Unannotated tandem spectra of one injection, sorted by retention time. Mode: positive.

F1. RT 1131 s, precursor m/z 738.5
strong (>30%): 667.6 685.6
medium (5-30%): 377.4 425.4 559.6 571.5 607.7 625.6 627.6 643.7 649.7 703.6
weak (<5%): 311.3 407.4 529.6 531.6 569.6 587.6 589.5 597.6 609.6 639.7

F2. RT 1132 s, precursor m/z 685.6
strong (>30%): 625.6 667.6
medium (5-30%): 291.3 377.3 407.4 515.6 533.6 543.5 551.6 553.6 569.6 571.7 583.6 607.6 649.7
weak (<5%): 389.3 483.5 589.5 597.6 599.6 613.7 639.7

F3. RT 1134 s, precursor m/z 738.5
strong (>30%): 667.6 685.6
medium (5-30%): 377.3 425.3 571.5 607.7 625.7 627.6 643.6 649.6 703.6
weak (<5%): 407.4 529.5 531.6 549.5 557.6 559.5 587.7 589.6 597.6 609.6 639.7

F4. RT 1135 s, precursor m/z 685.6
strong (>30%): 625.7 667.7
medium (5-30%): 291.2 377.3 407.3 515.6 533.6 543.5 551.5 557.6 569.6 583.6 597.5 599.5 607.6 613.5 649.6
weak (<5%): 389.4 391.4 573.7 609.7 627.6

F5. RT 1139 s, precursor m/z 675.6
strong (>30%): 657.6
medium (5-30%): 265.2 449.3 461.4 515.5 621.6 639.5
weak (<5%): 321.2 331.2 349.2 387.3 405.3 429.4 431.5 487.5 497.5 513.5 603.5

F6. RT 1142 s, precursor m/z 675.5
strong (>30%): 639.6 657.5
medium (5-30%): 449.4 461.5 515.6 621.6
weak (<5%): 265.2 313.1 331.4 349.4 387.4 405.3 413.5 431.4 479.6 487.5 495.3 497.5 513.5 603.6

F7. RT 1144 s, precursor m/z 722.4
strong (>30%): 651.6 669.5 687.4
medium (5-30%): 377.3 391.4 609.7 627.5 705.6
weak (<5%): 275.1 409.4 543.5 557.5 559.6 591.5 625.6 643.6 704.7

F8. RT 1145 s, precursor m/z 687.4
strong (>30%): 377.4 609.7 651.6 669.6
medium (5-30%): 275.2 349.4 391.3 409.3 557.5 559.6 591.5 627.6
weak (<5%): 273.3 393.5 407.5 473.6 529.5 535.4 547.5 553.7 583.7 625.7

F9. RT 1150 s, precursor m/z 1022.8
strong (>30%): 449.4 621.6 639.6 657.5 741.6 937.8 955.7
medium (5-30%): 429.4 431.3 443.4 515.4 531.3 603.6 653.6 671.5 973.7
weak (<5%): 331.2 497.5 513.4 595.6 759.7 919.8

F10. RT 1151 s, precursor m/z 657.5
strong (>30%): 639.7
medium (5-30%): 329.2 425.5 429.4 443.5 449.4 513.6 515.7 595.7 621.6
weak (<5%): 185.2 210.9 269.3 271.6 305.4 331.4 389.5 455.5 487.6 517.5 603.8 613.6

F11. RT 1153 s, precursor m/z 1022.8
strong (>30%): 449.3 621.6 639.5 657.5 741.6 937.8 955.7
medium (5-30%): 331.2 425.5 429.5 431.4 443.4 497.5 515.4 595.6 603.5 653.5 671.6 759.7 973.8
weak (<5%): 513.5 531.4

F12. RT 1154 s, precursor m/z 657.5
strong (>30%): 639.6
medium (5-30%): 331.4 429.3 449.4 603.5 621.6
weak (<5%): 313.3 325.4 387.1 389.4 409.4 425.4 433.5 443.4 469.5 473.4 485.4 487.6 533.4 547.5 595.7 613.5

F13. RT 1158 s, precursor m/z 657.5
strong (>30%): 639.5
medium (5-30%): 425.4 443.5 449.5 451.4 595.6 603.5 613.6 621.6
weak (<5%): 199.2 293.3 311.1 387.3 411.6 417.5 429.2 445.6 469.5 515.4 531.5 539.6 585.8

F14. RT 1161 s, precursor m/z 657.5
strong (>30%): 639.6
medium (5-30%): 331.3 429.5 443.4 445.4 449.5 469.4 613.6 621.6
weak (<5%): 211.2 389.3 425.3 431.5 455.7 459.5 471.7 477.7 489.5 513.7 531.6 565.6 595.4

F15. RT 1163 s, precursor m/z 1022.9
strong (>30%): 449.4 621.5 639.5 657.5 741.6 937.7 955.8
medium (5-30%): 425.5 429.3 431.4 443.4 515.5 595.6 603.6 635.6 653.7 671.6 973.7
weak (<5%): 331.3 413.4 513.5 577.6

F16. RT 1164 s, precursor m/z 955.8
strong (>30%): 741.7 937.8
medium (5-30%): 319.4 425.6 621.6 639.6 657.6
weak (<5%): 301.4 315.4 345.6 443.4 451.5 479.5 485.7 487.4 497.5 515.4 595.8 653.5 727.5 749.8 920.2

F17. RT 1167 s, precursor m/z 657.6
strong (>30%): 639.7
medium (5-30%): 429.5 443.4 469.6 503.3 513.6 595.6 621.6
weak (<5%): 260.2 361.5 387.4 389.4 411.5 425.5 427.5 449.4 455.6 461.5 515.4 565.7 579.6 597.5

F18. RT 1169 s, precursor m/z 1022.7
strong (>30%): 449.3 621.6 639.6 657.5 741.6 937.8 955.7
medium (5-30%): 331.4 425.4 429.4 431.4 443.5 497.5 515.4 531.4 603.5 653.6 671.6 973.7
weak (<5%): 513.5 595.6 635.7

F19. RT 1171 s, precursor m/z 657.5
strong (>30%): 639.6
medium (5-30%): 233.0 345.5 371.3 389.4 403.3 425.4 429.4 443.5 565.5 603.6 621.7
weak (<5%): 299.5 317.2 349.4 353.4 431.3 449.6 451.5 469.6 487.4 545.7

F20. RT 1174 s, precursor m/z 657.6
strong (>30%): 639.5
medium (5-30%): 319.3 425.4 429.5 443.5 449.2 577.6 595.6 613.7 621.6
weak (<5%): 249.2 261.2 273.2 279.3 379.9 395.4 409.5 451.5 469.3 495.5 547.7 603.7

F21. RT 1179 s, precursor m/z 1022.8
strong (>30%): 449.3 621.6 639.6 657.5 741.6 937.7 955.8
medium (5-30%): 331.4 389.3 413.4 425.5 429.4 431.4 443.5 515.4 577.5 595.6 603.5 653.6 671.6 759.7 973.9

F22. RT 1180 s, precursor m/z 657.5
strong (>30%): 639.6
medium (5-30%): 223.1 303.4 425.6 429.5 443.4 449.4 469.4 595.6 603.5 613.5 621.7
weak (<5%): 255.4 275.4 317.3 331.4 411.4 427.4 431.6 453.4 477.3 487.5

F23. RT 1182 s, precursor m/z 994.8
strong (>30%): 449.3 621.6 639.7 657.6 713.6 909.8 927.7
medium (5-30%): 429.5 515.4 531.5 945.8
weak (<5%): 313.3 331.3 405.3 425.5 431.4 443.5 595.7 603.6 671.6 731.6 891.8

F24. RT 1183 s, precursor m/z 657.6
strong (>30%): 639.7
medium (5-30%): 227.2 389.0 429.5 443.2 449.6 513.3 531.7 595.6 603.6 613.6 621.6
weak (<5%): 307.3 319.0 321.0 323.2 353.3 411.8 425.6 453.3 487.6 565.6

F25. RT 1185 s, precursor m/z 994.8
strong (>30%): 449.3 621.5 639.6 657.6 713.7 909.7 927.7
medium (5-30%): 331.4 425.5 429.4 431.4 443.4 515.3 595.7 603.5 945.7
weak (<5%): 389.3 413.3 497.5 577.6 601.4 891.7

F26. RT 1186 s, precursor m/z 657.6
strong (>30%): 639.5
medium (5-30%): 443.3 449.4 595.7 613.7 621.5
weak (<5%): 229.0 291.3 303.3 307.1 321.9 323.1 353.3 373.4 411.2 429.4 433.6 451.4 533.4 547.4 577.6 603.6

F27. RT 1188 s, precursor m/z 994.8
strong (>30%): 449.4 621.5 639.5 657.5 713.6 909.8 927.7
medium (5-30%): 425.4 429.4 431.5 443.5 515.5 595.6 603.6 945.8
weak (<5%): 331.3 451.4 497.6 513.3 531.4 671.6 891.7

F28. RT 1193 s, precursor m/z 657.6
strong (>30%): 639.6
medium (5-30%): 429.5 443.4 449.5 469.5 513.5 577.5 613.6 621.6
weak (<5%): 219.2 247.3 263.2 269.2 301.5 319.4 383.7 401.5 425.5 431.5 463.3 531.6 595.7

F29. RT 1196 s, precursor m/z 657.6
strong (>30%): 639.5
medium (5-30%): 365.5 411.3 425.3 443.4 449.4 451.5 479.4 487.2 565.7 603.6 613.6 621.5
weak (<5%): 247.2 251.4 303.3 371.4 435.4 455.7 495.3 533.3 595.7

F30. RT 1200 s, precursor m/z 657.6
strong (>30%): 639.7
medium (5-30%): 227.2 275.3 291.2 389.5 425.4 433.5 443.4 449.3 513.6 577.6 595.8 613.4 621.6
weak (<5%): 273.1 293.5 305.2 331.4 411.6 429.6 487.4 565.5

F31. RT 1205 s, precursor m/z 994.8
strong (>30%): 449.3 621.5 639.5 657.6 713.6 909.8 927.8
medium (5-30%): 331.2 425.4 429.3 431.4 443.4 497.4 515.4 531.3 927.2 945.8
weak (<5%): 413.4 513.5 603.5 671.7 909.1

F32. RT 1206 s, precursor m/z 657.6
strong (>30%): 639.6
medium (5-30%): 387.4 389.2 425.4 429.5 443.4 449.3 469.5 559.5 595.7 603.7 613.6 621.5
weak (<5%): 233.4 243.3 275.3 321.5 331.5 393.5 409.4 477.8 513.4

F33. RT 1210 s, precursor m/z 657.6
strong (>30%): 639.6
medium (5-30%): 249.2 268.9 291.2 331.1 351.2 387.5 411.5 429.5 443.4 449.5 513.5 547.7 595.6 613.7 621.7
weak (<5%): 341.3 431.5 435.5 473.5 561.6 603.5

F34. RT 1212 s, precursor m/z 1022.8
strong (>30%): 449.4 621.5 639.6 657.5 741.7 937.7 955.7
medium (5-30%): 425.4 431.5 443.5 515.4 595.6 603.5 653.5 671.5 973.9
weak (<5%): 405.4 413.4 497.5 513.3 531.5 629.6

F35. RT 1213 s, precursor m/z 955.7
strong (>30%): 741.8 937.7
medium (5-30%): 319.2 425.4 443.4 547.4 621.7 639.6 657.5
weak (<5%): 327.4 345.4 403.4 417.7 449.3 451.2 495.6 511.7 513.4 595.7 653.5 741.1 938.3

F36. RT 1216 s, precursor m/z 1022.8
strong (>30%): 449.3 621.6 639.5 657.5 741.6 937.8 955.7
medium (5-30%): 429.5 431.5 443.4 515.5 603.6 653.6 671.7 937.2 973.8
weak (<5%): 331.3 497.5 513.4 531.4 577.5 595.7

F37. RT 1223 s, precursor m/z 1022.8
strong (>30%): 449.4 621.6 639.6 657.6 741.6 937.8 955.9
medium (5-30%): 331.4 429.4 431.4 443.4 463.6 469.3 513.4 515.5 595.5 603.6 653.6 671.5 955.3 973.8
weak (<5%): 629.5

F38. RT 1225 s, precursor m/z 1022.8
strong (>30%): 449.4 621.6 639.6 657.6 741.6 937.8 955.7
medium (5-30%): 331.3 425.5 429.5 443.3 515.3 531.4 603.6 635.7 653.7 671.7 973.8
weak (<5%): 541.7 595.5 629.2 919.9

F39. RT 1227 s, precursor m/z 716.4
strong (>30%): 605.4 663.6
medium (5-30%): 311.2 355.4 407.4 425.4 507.6 621.6 645.6 681.4
weak (<5%): 271.3 291.2 349.3 389.2 467.5 526.9 545.6 567.1 603.6 617.7 663.0 698.6

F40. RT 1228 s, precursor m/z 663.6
strong (>30%): 273.2 291.3 355.4 389.2 407.4 603.6 645.5
medium (5-30%): 311.4 525.7 585.7 605.7
weak (<5%): 215.2 237.2 239.4 255.1 313.3 347.4 365.4 545.6 577.5 617.7 627.5

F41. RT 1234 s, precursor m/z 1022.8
strong (>30%): 449.4 621.6 639.6 657.6 741.6 937.8 955.7
medium (5-30%): 331.2 425.5 429.4 431.4 443.5 515.5 531.5 577.6 595.5 603.5 629.4 653.6 671.6 973.8
weak (<5%): 635.7

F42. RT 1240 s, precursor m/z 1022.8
strong (>30%): 449.3 621.6 639.5 657.6 741.6 937.8 955.7
medium (5-30%): 331.4 405.4 443.5 463.6 513.5 515.4 603.5 671.6 973.7
weak (<5%): 413.3 429.4 595.6 629.4 653.6 937.2

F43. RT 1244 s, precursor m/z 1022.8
strong (>30%): 449.5 621.5 639.6 657.6 741.7 937.8 955.7
medium (5-30%): 425.6 429.6 431.5 443.4 515.5 595.6 653.5 671.6 919.8 973.8
weak (<5%): 387.4 405.4 513.4 531.3 603.6

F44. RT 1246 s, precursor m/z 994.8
strong (>30%): 449.4 621.6 639.6 657.5 713.6 909.8 927.7
medium (5-30%): 389.5 425.5 429.5 443.5 515.5 603.6 671.6 945.8
weak (<5%): 431.3 531.4 549.7 577.5 601.4 613.6 891.7

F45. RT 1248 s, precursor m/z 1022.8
strong (>30%): 449.4 621.5 639.6 657.6 741.7 937.8 955.7
medium (5-30%): 331.3 413.4 429.3 431.3 451.4 497.5 515.4 531.6 653.7 657.0 671.6 973.8
weak (<5%): 425.5 443.5 635.6

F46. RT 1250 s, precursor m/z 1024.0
strong (>30%): 639.5 640.6 657.6 658.6 742.1 742.8 938.8 956.8
medium (5-30%): 369.5 413.0 443.5 449.4 450.4 498.6 516.5 621.6 622.6 636.6 654.5 672.5 956.1 974.7

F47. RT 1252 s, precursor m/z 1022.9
strong (>30%): 449.4 621.6 639.6 657.5 741.6 937.7 955.7
medium (5-30%): 389.4 429.5 431.4 443.3 451.5 515.5 629.6 635.5 653.7 671.7 973.8
weak (<5%): 463.6 495.6 531.3 595.6

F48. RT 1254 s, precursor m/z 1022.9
strong (>30%): 449.3 621.6 639.6 657.6 741.7 937.8 955.9
medium (5-30%): 429.5 431.4 443.4 497.4 515.4 603.5 653.6 671.6 955.2 973.7
weak (<5%): 321.1 413.4 469.4 513.5 919.6

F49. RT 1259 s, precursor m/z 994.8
strong (>30%): 449.4 621.6 639.6 657.5 713.6 909.7 927.7
medium (5-30%): 331.3 425.4 443.4 451.4 497.3 513.4 515.5 531.5 595.6 601.4 603.6 945.7
weak (<5%): 429.4 431.4 671.7

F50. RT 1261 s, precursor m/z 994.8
strong (>30%): 449.4 621.5 639.6 657.6 713.7 909.8 927.8
medium (5-30%): 429.4 471.6 577.7 595.5 945.8
weak (<5%): 425.4 431.4 443.4 451.5 515.5 531.4 533.6 671.6 891.7 909.1

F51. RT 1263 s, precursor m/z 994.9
strong (>30%): 449.4 621.5 639.6 657.5 713.7 909.8 927.6
medium (5-30%): 413.4 443.4 497.4 513.3 515.3 601.5 689.8 731.5 945.7
weak (<5%): 389.4 451.3 469.6 595.6 671.6 891.8

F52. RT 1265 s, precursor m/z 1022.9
strong (>30%): 621.6 639.6 657.7 741.8 937.8 955.7
medium (5-30%): 321.3 413.6 431.5 443.4 449.3 515.5 577.3 595.6 603.5 613.7 653.7 671.6 767.6 919.9
weak (<5%): 331.2 497.4

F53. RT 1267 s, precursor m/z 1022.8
strong (>30%): 449.3 621.6 639.6 657.5 741.7 937.7 955.8
medium (5-30%): 429.5 431.4 443.3 515.5 603.7 671.7 973.8
weak (<5%): 405.5 411.3 415.3 425.5 497.5 531.5 595.6 653.7

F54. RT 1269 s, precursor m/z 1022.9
strong (>30%): 449.4 621.6 639.6 657.5 741.6 937.7 955.7
medium (5-30%): 285.3 429.3 431.3 497.3 515.3 545.4 603.6 635.7 653.6 671.6 759.7 767.7 919.9 973.6
weak (<5%): 974.3

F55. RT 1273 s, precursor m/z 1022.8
strong (>30%): 449.4 621.6 639.6 657.6 741.6 937.8 955.8
medium (5-30%): 389.2 405.3 431.4 463.4 513.4 515.3 595.6 629.3 635.7 653.5 671.6 973.8
weak (<5%): 425.4 443.5 545.3

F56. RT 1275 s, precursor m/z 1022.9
strong (>30%): 449.4 621.6 639.5 657.6 741.7 937.9 955.7
medium (5-30%): 407.6 425.6 497.5 595.6 603.5 629.5 653.8 671.6 937.2 973.7
weak (<5%): 469.4 635.5 752.8 919.7 970.1

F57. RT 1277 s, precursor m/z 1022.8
strong (>30%): 449.4 639.6 657.6 741.7 937.8 955.7
medium (5-30%): 331.3 443.5 497.5 515.4 531.4 577.8 595.7 621.6 653.7 671.6 919.8 973.7
weak (<5%): 425.4 579.9 603.5 759.8

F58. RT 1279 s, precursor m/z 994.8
strong (>30%): 449.5 621.6 639.6 657.6 713.7 909.7 927.7
medium (5-30%): 319.3 429.2 443.6 515.3 533.4 653.5 945.9
weak (<5%): 315.1 347.3 413.6 469.5 481.2 531.2 595.6 603.7

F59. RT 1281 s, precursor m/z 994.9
strong (>30%): 449.3 621.6 639.7 657.5 713.6 909.6 927.8
medium (5-30%): 413.5 425.4 429.4 431.4 443.5 515.5 531.5 579.7 659.1 671.6 941.9
weak (<5%): 577.7 595.6 601.6 668.3

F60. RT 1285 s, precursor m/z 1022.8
strong (>30%): 449.4 639.6 657.6 741.7 937.9 955.8
medium (5-30%): 301.3 389.6 429.4 451.5 469.5 497.5 515.5 531.4 613.8 621.6 653.7 671.6 973.7
weak (<5%): 317.2 443.4 577.6

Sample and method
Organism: Celastrus orbiculatus
Instrument: Thermo LTQ
Data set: 20200424 Celastrace orbiculatus CBNU
